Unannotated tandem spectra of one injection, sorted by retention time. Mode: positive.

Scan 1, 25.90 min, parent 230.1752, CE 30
m/z = 75.9331 191.0540 195.1380 199.7661 230.1754
RA = 348 406 453 343 999

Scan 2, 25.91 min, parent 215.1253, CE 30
m/z = 160.0148 215.1250
RA = 129 999

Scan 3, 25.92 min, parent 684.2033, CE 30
m/z = 54.9869 62.0901 153.8589 167.9128 171.1284 171.1365 175.8692 266.3184 302.7841 302.8012 359.0285
RA = 491 772 562 539 602 611 508 602 999 747 636

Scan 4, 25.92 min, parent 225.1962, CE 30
m/z = 50.9910 52.0557 100.1121 100.9164 102.0335 187.1459 225.1956
RA = 162 180 372 146 163 163 999

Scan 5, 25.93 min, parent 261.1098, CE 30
m/z = 61.9811 74.9974 163.8916 261.1098
RA = 313 284 287 999

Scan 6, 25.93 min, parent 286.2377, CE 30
m/z = 55.2990 57.6635 58.5864 61.9806 62.1762 66.1450 66.8295 71.5845 75.5104 101.9015 105.5584 124.7952 127.6234 139.5837 153.3769 214.6069 228.6306 236.6336
RA = 331 302 292 341 290 342 320 356 342 272 300 290 314 334 345 999 349 402

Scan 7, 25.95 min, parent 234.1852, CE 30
m/z = 73.0289 103.1014 214.2541 217.1066 234.1848
RA = 81 66 60 132 999

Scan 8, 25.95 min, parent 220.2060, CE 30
m/z = 53.6012 56.1300 63.5229 71.4954 120.3938 126.5429 165.4898 209.4770 214.5984 214.6107 220.2057
RA = 61 63 68 63 69 67 61 66 173 138 999

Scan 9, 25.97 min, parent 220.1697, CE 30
m/z = 67.8839 103.0492 111.9501 158.8353 159.0163 194.9077 202.1227 208.9393 215.0929 220.1691
RA = 70 73 71 73 72 75 86 66 245 999

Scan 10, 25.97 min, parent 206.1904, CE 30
m/z = 58.0596 206.1898
RA = 104 999

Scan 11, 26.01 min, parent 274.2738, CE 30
m/z = 155.8353 233.0778 274.2734
RA = 50 46 999

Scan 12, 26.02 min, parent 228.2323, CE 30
m/z = 50.9597 55.0677 84.9600 92.0142 119.9748 121.1068 130.1580 145.9543 149.0598 163.1732 163.9646 186.9807 228.2317
RA = 111 106 123 115 192 105 107 180 222 151 359 139 999

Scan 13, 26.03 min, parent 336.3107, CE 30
m/z = 71.9201 89.0601 153.0072 224.2811 226.8072 233.1906 260.8266 302.7855
RA = 615 716 542 570 672 562 664 999

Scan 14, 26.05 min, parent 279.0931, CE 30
m/z = 124.0123 157.0518 213.2672 234.7527 238.2692 255.7300 279.0923
RA = 85 96 197 86 94 96 999

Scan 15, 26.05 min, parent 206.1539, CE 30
m/z = 61.0337 92.9646 147.9481 163.0075 164.9203 188.1070 206.1535
RA = 41 46 44 48 66 72 999

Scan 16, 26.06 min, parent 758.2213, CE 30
m/z = 96.0544 195.0463 200.1288 299.0611 300.0349 302.7900
RA = 386 350 341 999 519 848

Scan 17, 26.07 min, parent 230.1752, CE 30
m/z = 165.0574 195.1378 198.9668 198.9800 213.9104 213.9221 230.1751
RA = 278 433 280 275 623 712 999

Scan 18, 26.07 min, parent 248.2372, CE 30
m/z = 51.9575 145.8605 213.9650 248.2366
RA = 130 130 625 999

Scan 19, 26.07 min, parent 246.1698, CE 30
m/z = 131.0543 201.8519
RA = 937 999

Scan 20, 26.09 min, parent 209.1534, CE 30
m/z = 62.0682 84.9601 121.1002 125.9862 137.0624 154.1217 159.9844 209.1529
RA = 269 744 182 246 181 193 259 999

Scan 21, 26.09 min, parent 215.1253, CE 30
m/z = 82.9989 137.9219 215.1255
RA = 87 88 999

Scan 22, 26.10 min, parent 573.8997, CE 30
m/z = 99.8821 112.0156 147.1738 285.8645 302.7939 318.7200 371.1500 501.3059 551.5649
RA = 776 854 858 860 999 795 831 740 956

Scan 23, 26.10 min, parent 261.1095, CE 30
m/z = 156.8049 215.2290 215.2393 220.2054 261.1091
RA = 347 624 617 385 999

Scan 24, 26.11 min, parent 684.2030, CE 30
m/z = 66.0028 77.0768 194.7673 300.1124 302.7861 415.0704 626.8104
RA = 453 555 532 567 999 560 616

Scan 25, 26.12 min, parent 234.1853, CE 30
m/z = 73.0289 95.1029 96.1055 105.1154 186.9961 188.0916 214.2617 234.1849
RA = 145 83 93 94 103 101 135 999

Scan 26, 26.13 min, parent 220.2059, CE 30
m/z = 62.9862 218.1598 220.2055
RA = 118 120 999

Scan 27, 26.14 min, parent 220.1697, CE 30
m/z = 104.0570 160.1120 178.0863 220.1692
RA = 72 74 70 999

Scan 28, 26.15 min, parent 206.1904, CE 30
m/z = 129.9356 174.1514 187.7949 206.1901
RA = 59 67 72 999

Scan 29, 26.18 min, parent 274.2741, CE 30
m/z = 60.0817 233.0774 274.2733
RA = 43 97 999

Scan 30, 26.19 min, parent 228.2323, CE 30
m/z = 58.0171 70.0502 119.9752 145.9538 149.0595 156.8355 163.9647 186.9806 228.2320
RA = 133 121 195 138 458 152 314 298 999

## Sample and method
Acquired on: Thermo Q Exactive HF-X Orbitrap
Study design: Hep3B liver cells expressing wild type or I148M mutant PNPLA3 were grown with or without oleic acid to study effects on the cellular lipidome. The design crosses genotype with oleic acid supplementation, with three biological replicates and technical injections each.
This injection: method: data-dependent MS2, positive mode; run type: pooled QC; chromatography: Reversed phase; Thermo Accucore C30 (150 x 2.1mm,2.6um); material: Hep3B Cells
Title: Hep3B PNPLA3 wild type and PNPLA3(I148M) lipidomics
